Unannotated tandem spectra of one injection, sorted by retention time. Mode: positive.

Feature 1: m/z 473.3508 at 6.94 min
m/z	RA
473.3448	100
226.0919	7
166.0941	6
373.7056	6
256.0507	6
406.2433	6
339.6513	5
373.1979	5
421.3039	5
336.9131	5
396.8508	5
439.3140	5
221.1364	5
300.1169	5
381.2035	5
440.2810	5
411.1241	5
313.2781	5
389.1920	5
243.1559	4
188.1053	4
440.0138	4

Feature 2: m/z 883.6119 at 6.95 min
m/z	RA
390.1781	100
707.4642	98
845.9932	96
157.1002	93
533.2849	93
851.6702	91
285.2110	87
692.8129	87
284.1028	85
639.3642	85
236.1310	82
265.2534	80
270.0858	80
493.2813	78
881.4916	78
683.2068	76
417.0699	75
478.8491	75
149.0921	73
222.9129	73
477.3041	71
626.5309	71

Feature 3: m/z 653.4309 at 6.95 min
m/z	RA
343.2216	100
184.0706	37
352.1965	36
332.1725	34
344.2274	29
325.6505	28
408.7102	25
203.1096	25
311.9549	25
339.1490	25
598.2939	25
167.0086	24
599.3654	24
347.1830	24
404.3000	23
643.3614	23
150.0293	23
370.1971	23
553.3120	23
131.0844	22
195.1115	22
392.7379	22

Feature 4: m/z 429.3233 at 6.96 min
m/z	RA
429.3177	100
332.1730	18
334.1709	7
133.0856	6
226.9510	6
352.2015	5
333.1723	5
199.1213	5
265.1628	4
177.1140	4
367.1819	3
385.1838	3
408.3121	3
355.0187	3
321.1300	3
387.1739	3
253.2050	3
185.1010	3
330.1848	3
322.1795	3
183.0406	3
372.6599	3

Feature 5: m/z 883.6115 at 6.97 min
m/z	RA
785.9362	100
839.5278	95
670.3504	92
571.2510	83
233.1494	81
625.4498	81
829.9761	81
429.1226	78
690.3217	78
719.3034	78
449.2471	76
863.0349	76
332.2459	73
718.7056	73
837.4644	73
479.2566	71
494.2821	71
641.4144	71
881.4904	71
500.2150	69
725.7502	69
145.1187	68

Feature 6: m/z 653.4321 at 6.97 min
m/z	RA
343.2240	100
332.1754	41
352.1967	39
197.1378	36
651.3071	33
347.2100	31
168.0933	30
631.8676	29
152.1406	29
424.0620	29
341.2081	28
344.2078	28
581.3231	27
587.1490	27
375.2541	26
426.2084	26
497.3213	26
645.2916	26
321.2014	26
619.3174	25
271.0812	24
301.2180	24

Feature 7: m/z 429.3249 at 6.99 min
m/z	RA
332.1729	100
322.1651	71
329.1920	64
210.1224	62
55.0017	57
133.0895	54
413.3224	54
172.9979	52
287.1673	52
257.1059	51
395.3376	51
284.2136	49
327.1536	48
376.1336	48
184.0031	47
387.1920	47
427.3322	47
368.2046	46
391.2758	46
371.1896	45
410.2528	45
426.2328	45

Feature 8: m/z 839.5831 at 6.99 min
m/z	RA
493.2717	100
385.1736	62
329.2161	50
820.4160	48
633.5394	46
281.1249	45
105.0668	44
429.1842	44
115.0558	44
137.0716	44
237.0801	41
229.0886	39
341.1974	39
660.5793	39
133.0768	38
385.1073	38
403.1842	38
534.9133	38
455.1300	37
687.2812	37
762.7849	37
188.0479	37

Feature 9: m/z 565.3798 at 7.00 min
m/z	RA
158.9618	100
232.0747	83
226.9607	78
231.0963	67
319.1071	67
464.0478	67
490.3107	66
506.6994	64
195.1251	63
489.0262	63
167.0883	62
278.1294	62
429.1306	62
507.0399	62
236.1157	61
469.3150	61
170.1095	59
239.1902	59
261.0979	59
450.1544	59
314.2053	58
453.2805	58

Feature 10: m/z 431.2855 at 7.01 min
m/z	RA
429.3168	100
329.1857	30
429.1283	22
332.1714	20
428.7711	18
226.9501	16
428.2674	15
334.1657	13
410.2772	13
409.2873	13
429.2544	12
188.1025	11
156.9954	9
333.1763	8
423.7503	7
100.0840	7
173.1340	7
125.0617	7
281.0748	7
336.1973	7
390.6815	7
246.1570	6

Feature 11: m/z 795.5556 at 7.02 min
m/z	RA
313.2675	100
160.9731	94
756.6185	88
248.0938	86
431.1533	82
645.4025	77
463.2078	76
668.3314	73
199.1156	71
574.3565	71
358.9596	70
525.3263	70
180.1171	67
309.2328	67
590.5097	67
599.4432	67
241.1581	65
522.1924	65
622.1833	65
120.0404	64
379.1505	64
430.9012	64

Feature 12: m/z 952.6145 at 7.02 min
m/z	RA
749.5049	100
890.9667	78
273.1364	75
640.2753	75
762.9992	75
750.5072	74
947.0323	74
897.3231	71
143.1068	69
763.6151	69
766.0040	68
857.6925	68
657.3909	66
695.2588	66
739.0760	66
907.3495	66
333.2732	65
683.4044	65
751.5246	63
873.6385	63
118.0706	62
327.2255	62

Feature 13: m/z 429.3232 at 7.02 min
m/z	RA
427.2343	100
199.1492	70
334.9467	70
371.2279	69
427.3315	69
329.1741	62
409.2904	61
393.3706	57
315.1479	56
329.6815	56
358.1192	54
381.1879	54
367.1496	53
368.8808	53
397.1481	53
325.3237	52
354.1115	52
224.9292	51
313.2710	51
326.0816	51
134.1051	49
426.7507	49

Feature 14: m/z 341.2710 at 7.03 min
m/z	RA
106.0862	100
229.1970	65
339.2624	53
111.0813	41
195.1307	41
237.0831	40
262.1119	38
327.3152	36
267.1629	34
321.2368	34
139.9999	33
149.1310	33
154.0541	32
233.1553	31
238.1232	31
288.1969	31
325.2339	31
139.1064	31
283.2579	30
339.1819	30
173.0974	29
294.2871	29

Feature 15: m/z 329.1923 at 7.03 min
m/z	RA
327.2274	100
313.2710	32
298.0825	26
195.1362	21
123.1106	20
219.2108	20
143.1044	18
107.0798	17
141.0877	17
155.0166	17
262.2472	17
269.2164	17
310.3013	17
177.1086	16
198.7815	16
296.2332	16
288.9204	16
267.1954	16
326.3749	16
327.1430	15
245.1525	15
310.1295	15

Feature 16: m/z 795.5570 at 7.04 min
m/z	RA
493.2744	100
494.2659	93
792.5923	74
726.6722	73
599.4139	71
207.0342	68
487.2373	68
251.2481	65
367.1892	65
235.1288	64
463.2181	62
718.7050	62
464.3135	61
623.3405	61
273.1824	60
570.7559	60
167.0677	59
607.4077	59
780.4545	59
793.4490	59
221.1925	58
554.1735	58

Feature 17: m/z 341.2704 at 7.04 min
m/z	RA
106.0836	100
207.1030	56
330.1881	56
339.1979	49
166.0658	48
339.2557	47
173.1131	45
151.0818	44
171.1025	41
174.8800	40
321.2475	40
207.1316	39
323.9608	39
219.0104	38
253.1225	37
171.1259	36
177.1059	36
221.1777	36
318.2010	36
183.2101	35
193.1173	35
116.0099	34

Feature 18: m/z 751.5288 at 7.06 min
m/z	RA
446.0632	100
441.2958	91
493.2613	89
555.3636	81
332.1744	78
583.3633	76
356.2529	73
706.2936	72
325.2357	70
389.1482	70
587.9633	70
689.8394	70
747.9594	68
341.2667	66
95.0494	65
192.0068	65
437.1537	65
749.8951	65
391.2516	64
632.5419	64
125.9445	62
747.6102	62

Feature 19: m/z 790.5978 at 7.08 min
m/z	RA
479.2578	100
461.2345	45
462.2652	41
341.2018	39
788.5636	37
609.6362	36
388.2574	35
609.5576	35
166.0836	34
227.1073	34
497.2404	34
405.2605	34
315.6566	33
289.1468	32
743.9367	32
480.2548	32
277.1606	31
753.0740	31
259.1489	30
691.3353	30
279.2657	30
448.1627	30

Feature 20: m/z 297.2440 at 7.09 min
m/z	RA
249.1837	100
279.2270	92
255.1212	88
277.2182	76
179.1405	69
123.1149	62
169.1571	61
217.2024	57
263.2374	55
244.0845	53
212.1516	51
246.1099	51
164.0277	48
187.0147	48
250.9420	46
125.1328	44
140.9103	44
173.0160	44
183.1339	44
110.9469	43
275.1761	43
99.0472	42

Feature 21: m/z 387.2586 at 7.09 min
m/z	RA
385.2881	100
385.1759	53
259.2035	41
166.0631	30
348.1586	28
193.1172	27
286.1459	27
189.0507	27
295.1342	26
102.0951	25
336.1094	25
369.1863	24
175.1063	24
337.2415	24
340.8735	24
378.2243	24
334.1818	23
165.0720	22
211.0311	22
213.1558	22
258.1566	22
327.1676	22

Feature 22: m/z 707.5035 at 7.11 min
m/z	RA
403.2282	100
704.5474	97
564.5109	96
703.5318	88
702.4334	83
232.9245	81
603.9841	80
400.7381	79
542.2021	77
672.0519	77
327.2316	75
380.2475	75
455.7672	73

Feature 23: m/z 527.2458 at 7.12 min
m/z	RA
221.1883	100
349.1924	98
367.1976	92
368.1958	87
183.0249	78
288.0416	69
268.1203	67
416.1274	60
123.1150	59
265.2470	59
426.7759	59
259.1750	58
443.2786	58
149.0491	56
369.1983	56
322.1616	55
351.2372	55
441.9198	55
135.0819	54
174.0703	54
278.2125	53
330.1590	53

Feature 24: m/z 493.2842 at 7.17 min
m/z	RA
341.2093	100
475.2626	68
157.0477	46
476.2688	31
254.0737	25
259.1300	24
333.2330	23
394.1958	22
342.2111	20
221.1925	20
158.0536	17
462.4627	17
393.1829	16
257.1080	16
175.1170	15
267.1726	14
326.1930	14
156.9830	14
314.2758	14
342.1318	14
408.2475	14
450.6781	14

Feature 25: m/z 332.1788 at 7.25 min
m/z	RA
220.2166	100
253.2173	91
143.0876	86
223.1207	84
187.0855	82
207.0943	82
271.1890	80
258.2975	79
91.0503	77
230.1047	77
260.1625	77
135.1187	73
159.1172	73
241.1981	71
134.0566	70
185.1305	64

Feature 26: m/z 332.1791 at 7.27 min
m/z	RA
239.2579	100
329.1979	90
247.8211	89
179.0661	86
330.2079	86
248.0311	76
230.0807	73
123.1150	68
208.0666	68
262.9149	68
325.6828	68
158.9266	65
291.1111	65
313.1900	65
144.9748	63
161.0590	63
233.0641	63
326.1140	62
263.1021	60
315.2716	60
319.2280	60
275.1599	56

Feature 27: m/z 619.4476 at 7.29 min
m/z	RA
322.2671	100
463.3798	60
617.3980	57
317.2029	49
323.2689	49
551.3415	49
377.2118	46
614.8878	46
179.1490	45
508.3008	40
290.0757	39
321.2324	39
376.1611	39
589.4958	37
530.3617	35
567.4426	35
123.1194	35
247.1545	35
235.1475	34
327.2440	34
396.2329	34
411.1165	34

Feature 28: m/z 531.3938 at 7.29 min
m/z	RA
389.2081	100
485.8876	72
515.8042	65
94.8925	60
529.1828	59
197.0094	57
191.0683	54
409.2018	53
238.0652	52
406.8137	52
165.1261	51
373.1984	50
493.2421	47
529.3446	47
135.1098	45
194.9086	45
404.6888	45
505.3031	45
283.0842	43
349.1844	42
393.1763	42
123.0820	41

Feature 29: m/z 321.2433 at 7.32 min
m/z	RA
319.2238	100
305.2433	40
262.0412	39
219.8568	38
92.0637	37
318.7057	37
271.0485	33
282.1405	33
143.0831	32
279.1928	32
164.0255	30
151.0868	29
166.1250	29
219.1343	29
227.1827	29
278.2126	29
171.1886	28
276.1977	28
151.1113	27
215.9901	27
319.1927	27
153.1267	26

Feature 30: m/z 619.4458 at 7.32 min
m/z	RA
619.4377	100
321.2368	27
617.4318	12
322.2673	12
617.3793	11
213.9939	10
317.2044	10
310.1963	9
392.2491	9
415.2267	9
279.1130	9
485.4179	9
349.1664	8
136.9366	8
370.2394	8
489.2054	8
109.1411	8
311.1857	8
616.4529	7
485.2732	7
479.3713	7
585.3564	7

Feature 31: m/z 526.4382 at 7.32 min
m/z	RA
327.1996	100
349.1813	28
510.4046	22
328.2099	21
133.0828	16
509.8407	13
179.1089	11
377.2695	11
285.0062	10
401.2006	10
343.1268	10
283.1778	10
239.1460	10
135.1560	9
221.0803	9
491.3604	9
245.2213	9
274.0650	9
380.2832	9
329.2079	9
353.2770	9
484.3573	9

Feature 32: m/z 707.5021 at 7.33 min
m/z	RA
285.2683	100
559.3306	93
631.7726	93
405.2092	91
257.1795	89
262.8053	87
297.0184	87
494.3784	87
454.2856	85
181.0882	84
207.1204	84
307.1505	84
526.7601	84
299.1076	82
495.2838	80
191.1477	78
261.1462	78
395.2784	78
406.1954	78
521.4244	78
355.2813	76
391.3469	76

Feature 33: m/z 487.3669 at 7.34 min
m/z	RA
177.0980	100
377.1993	89
383.1544	80
157.1077	71
284.9992	71
54.9574	70
324.8679	70
364.1520	67
387.2389	67
408.2475	67
269.0498	64
339.0758	62
232.1049	61
336.1830	61
371.1857	59
403.1641	59
469.3882	59
330.2316	58
365.1783	58
401.2601	58
485.3223	58
226.9426	56

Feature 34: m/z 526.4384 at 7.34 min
m/z	RA
327.1968	100
317.2057	42
133.0873	41
328.2013	35
482.8293	28
524.3486	26
329.2031	24
309.1328	23
360.6888	22
417.2689	22
485.3342	22
326.0277	21
223.0882	21
467.7166	21
283.1743	20
308.9459	20
125.0127	20
364.1103	20
462.2530	20
221.1331	20
430.1331	20
110.0307	19

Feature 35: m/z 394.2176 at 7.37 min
m/z	RA
392.3282	100
353.2740	70
371.2051	67
368.7901	66
211.0633	64
298.3095	61
324.8824	61
391.2745	58
323.2665	55
265.1401	54
282.9065	54
121.0588	53
392.2411	53
265.9834	52
273.1958	52
235.2023	51
361.2332	51
153.1242	50
333.2770	50
208.1442	49
368.1436	49
368.8887	49

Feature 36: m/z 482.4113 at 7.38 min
m/z	RA
283.1737	100
465.3694	28
403.2434	27
177.1097	23
482.4052	15
133.0891	14
342.2220	13
463.7051	10
362.2578	8
409.1773	8
314.2231	8
193.0566	8
267.1208	8
359.2352	8
366.1566	7
471.7805	7
425.2597	7
480.2478	7
237.1630	7
246.1103	7
385.2324	7
462.2347	7

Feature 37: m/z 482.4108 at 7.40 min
m/z	RA
283.1722	100
221.1158	28
479.2717	22
480.3445	19
480.2549	19
204.0924	18
357.2120	18
195.1114	18
385.2482	18
172.1196	17
319.0648	17
353.1911	17
224.1391	17
239.1473	17
221.1366	16
400.2465	16
205.1030	16
302.0962	15
177.1023	15
401.2286	15
462.2877	15
482.4058	15

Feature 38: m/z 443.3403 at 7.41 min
m/z	RA
443.3340	100
443.1458	27
443.2635	1

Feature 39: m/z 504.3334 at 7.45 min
m/z	RA
502.3420	100
501.3430	40
395.2276	22
469.3110	21
158.9619	18
312.2645	18
396.2485	18
163.1091	17
169.1038	17
374.9265	16
342.0143	16
401.3362	15
113.1340	15
457.8178	15
353.2321	15
427.2158	15
137.0577	14
354.1080	14
459.7320	14
234.1169	14
392.8524	14
415.1740	14

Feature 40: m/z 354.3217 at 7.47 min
m/z	RA
331.3020	100
332.3028	51
313.2896	47
352.2039	22
295.2849	21
293.2098	18
314.2937	17
288.9244	15
333.3048	10
111.1175	10
342.2575	9
245.0719	9
312.0151	9
332.0325	9
333.2273	9
143.0890	9
169.0850	9
296.2131	9
321.2032	9
113.0811	8
130.0759	8
259.1144	8

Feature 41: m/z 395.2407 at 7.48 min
m/z	RA
395.2377	100
168.0375	74
195.1206	65
267.1204	62
223.1269	42
181.0805	41
377.3300	34
378.2640	28
393.3460	26
253.1385	24
183.1243	23
105.0772	23
291.1907	22
303.1559	22
265.1728	21
281.1368	21
289.8757	21
110.0309	20
312.2261	20
196.1137	20
338.1824	20
341.1942	20

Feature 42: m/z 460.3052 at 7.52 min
m/z	RA
460.3003	100
458.3185	14
457.3138	9
351.1979	5
416.3224	5
120.0928	5
361.3054	5
232.1293	5
165.1362	5
208.1241	5
331.6983	5
407.2926	5
187.0749	5
406.3237	5
401.2802	4
444.2744	4
249.0825	4
361.2375	4
409.7129	4
439.2502	4
254.1434	4
427.3651	4

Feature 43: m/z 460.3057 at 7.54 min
m/z	RA
351.1979	100
457.3018	86
351.6998	55
457.7892	44
356.1080	42
166.0886	39
458.3141	37
428.8052	31
416.2601	31
395.2428	30
352.7086	29
189.1250	28
309.1176	28
352.2116	28
382.2303	28
155.1009	28
390.2216	27
386.2254	27
430.3109	27
454.8458	27
457.1966	27
213.0777	26

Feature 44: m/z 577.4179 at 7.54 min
m/z	RA
397.3469	100
575.4102	92
398.3497	37
263.1313	16
379.3406	16
368.1589	13
399.3445	12
571.3557	12
105.0710	11
191.0541	11
351.8531	11
446.3410	11
383.3309	11
130.0701	10
295.9628	10
205.1942	10
277.1877	10
397.4301	10
193.0428	10
201.0894	10
287.1375	10
498.3605	10

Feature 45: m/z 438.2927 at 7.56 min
m/z	RA
436.2581	100
329.1858	30
221.1910	29
435.7674	25
340.2056	21
319.2525	20
222.0932	18
411.1397	18
177.1078	17
337.2307	17
144.0750	16
117.0691	16
199.1294	16
210.1162	16
222.1906	16
261.1039	16
121.0652	15
435.8272	15
401.6624	15
343.1814	14
399.2000	14
399.2865	14

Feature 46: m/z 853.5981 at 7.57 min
m/z	RA
311.2506	100
563.2094	48
415.1489	36
313.2739	34
637.3954	32
349.2290	30
204.0834	29
749.3809	29
182.0829	28
398.2193	28
515.2561	28
787.0121	28
449.1493	27
638.9708	27
654.5507	27
839.3072	27
95.0785	26
245.2208	26
288.2270	26
485.4390	25
506.1970	25
555.2934	25

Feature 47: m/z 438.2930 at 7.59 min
m/z	RA
337.2328	100
221.1880	94
329.1875	77
436.2589	72
150.0506	62
435.2834	52
183.0753	37
319.2284	36
144.0802	34
343.1114	34
435.7816	34
338.2380	33
435.8231	33
426.2200	32
128.0237	31
330.2023	31
399.8256	30
365.1627	29
163.0758	29
240.0218	29
349.1547	29
222.1978	28

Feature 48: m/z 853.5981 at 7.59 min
m/z	RA
851.4676	100
313.2821	99
840.5878	95
311.2537	92
803.5140	77
138.0589	67
329.0929	65
140.9576	63
257.2492	63
324.2831	61
375.2304	61
462.1926	61
669.4838	61
209.0811	59
227.9510	58
447.8848	55
439.1661	53
190.0427	52
312.2675	52
507.2634	52
562.3652	52
571.1882	52

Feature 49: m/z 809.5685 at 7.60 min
m/z	RA
493.2860	100
807.4701	70
339.2388	68
361.2281	59
363.1451	50
494.2781	50
303.0858	46
483.8178	46
290.2140	45
236.1093	44
473.2464	42
167.9846	40
304.1956	40
768.3076	40
589.5717	39
351.1435	39
479.2841	39
510.2713	39
648.7484	39
213.1732	38
505.3063	38
525.2208	38

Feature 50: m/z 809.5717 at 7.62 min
m/z	RA
493.2711	100
337.2346	86
568.7559	64
568.2956	60
805.5962	60
806.3214	60
236.1432	59
475.7573	59
749.3491	59
263.1228	55
209.0065	54
796.3431	54
318.2047	52
221.1097	51
494.3232	51
806.6116	51
401.2322	49
535.3091	49
494.2811	48
541.1412	48
759.4463	48
773.5308	46

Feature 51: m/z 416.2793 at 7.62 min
m/z	RA
337.2339	100
413.2727	45
155.1058	44
235.1263	41
307.1798	37
338.2368	37
414.2844	37
339.2437	35
365.2973	34
243.1497	33
290.1906	33
299.2279	30
374.1212	30
276.0785	30
188.1025	29
221.1364	29
347.1756	29
271.1237	29
327.2400	28
309.1227	27
318.1940	27
347.2164	27

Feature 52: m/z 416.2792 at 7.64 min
m/z	RA
337.2320	100
235.1269	88
198.1870	42
215.1366	42
139.0337	38
180.0877	38
320.2316	38
227.1286	37
343.3145	37
396.7634	37
201.0807	36
294.1472	36
307.1675	36
348.9616	35
249.1483	35
350.2642	35
413.3276	35
413.7716	35
308.2081	34
378.0234	34
398.3389	34
285.1639	32

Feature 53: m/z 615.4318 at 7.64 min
m/z	RA
319.2255	100
320.2231	62
262.1280	27
157.0952	26
271.1335	24
559.3585	23
386.1938	23
439.2648	22
369.2517	22
460.2225	22
597.3398	22
228.0594	21
585.8809	21
239.2302	20
588.3405	19
321.1084	19
321.2329	19
402.2734	19
272.1636	18
531.4157	18
386.1664	18
573.1789	18

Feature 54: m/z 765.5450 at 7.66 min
m/z	RA
337.2375	100
319.2327	77
763.4007	77
125.1328	71
615.4196	69
321.2473	67
195.8903	64
381.2342	64
761.5870	63
359.2686	62
361.2411	62
471.1921	62
505.4988	62
139.0711	60
458.8142	60
519.7161	60
259.1266	59
334.1819	59
351.2928	59
656.4211	59
135.0840	58
138.0566	58

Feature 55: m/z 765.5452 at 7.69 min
m/z	RA
175.1116	100
762.5757	97
319.2241	92
109.0287	91
434.7893	78
473.2579	77
178.0872	73
226.9477	73
372.7556	72
763.4883	70
522.7562	65
198.9245	64
307.2164	64
314.1874	64
457.0978	64
601.7599	64
686.7068	64
404.6559	63
320.2393	60
424.8981	60
762.4271	60
607.3879	59

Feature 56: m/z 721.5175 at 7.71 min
m/z	RA
319.2300	100
319.1891	92
538.4824	86
719.5597	85
666.7994	75
240.9049	72
638.9216	72
572.3076	71
329.6931	69
107.0799	68
423.1485	65
355.3038	64
362.2784	63
465.2493	63
622.7648	63
719.2098	63
183.1268	61
343.1083	60
478.2745	60
619.2679	60
620.2689	60
189.1934	58

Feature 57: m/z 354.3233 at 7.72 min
m/z	RA
331.2986	100
354.3184	53
313.2847	37
349.3187	26
333.3008	20
332.2981	20
295.2831	17
142.1561	15
288.9234	15
229.1981	13
277.1379	13
320.1677	13
332.2350	13
165.0186	13
301.1834	13
227.1797	12
350.3112	12
127.0887	12
235.1443	12
333.7423	12
211.1847	11
278.1727	11

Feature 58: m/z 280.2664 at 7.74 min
m/z	RA
280.2623	100
198.2206	11
82.9491	2
97.0608	2
154.1235	2
278.1397	2
250.1613	2
205.1259	2
138.1458	1
210.2026	1
219.8953	1
140.1038	1
278.1795	1
100.0772	1
257.1126	1
181.8632	1
135.0427	1
264.1786	1
199.2235	1

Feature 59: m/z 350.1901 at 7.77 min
m/z	RA
350.1851	100
348.2575	12
287.6974	7
347.2502	7
310.1825	6
199.0344	5
215.0639	5
292.2288	5
347.6954	5
303.9430	5
153.1293	5
179.1410	5
299.1044	5
195.2115	4
306.0982	4
167.9128	4
226.1790	4
238.8704	4
282.9168	4
163.0253	4
331.3147	4

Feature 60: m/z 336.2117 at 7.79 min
m/z	RA
336.2057	100
335.2526	1

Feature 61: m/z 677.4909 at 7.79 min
m/z	RA
361.2316	100
674.2451	60
144.0640	49
204.0867	46
675.2531	39
126.0572	37
265.0170	32
674.5335	30
338.2064	29
314.2216	27
403.2684	26
195.1058	25
481.2697	24
168.0701	23
158.9970	23
190.0513	23
363.2486	23
529.1957	22
649.9619	22
111.0457	22
464.3955	22
188.0863	21

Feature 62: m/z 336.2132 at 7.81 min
m/z	RA
336.2063	100

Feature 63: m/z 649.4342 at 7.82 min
m/z	RA
336.2080	100
338.2036	62
337.2090	47
339.2053	8
336.8068	3
335.2545	1

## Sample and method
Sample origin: Cyanobacteria
MS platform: maXis
Preparation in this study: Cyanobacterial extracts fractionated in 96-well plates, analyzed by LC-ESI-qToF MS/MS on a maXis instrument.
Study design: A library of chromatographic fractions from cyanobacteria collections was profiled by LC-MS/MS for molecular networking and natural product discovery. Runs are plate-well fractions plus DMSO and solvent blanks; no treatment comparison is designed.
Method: LC-ESI-qToF MS/MS, maXis
Data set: Cyanobacteria
Accession: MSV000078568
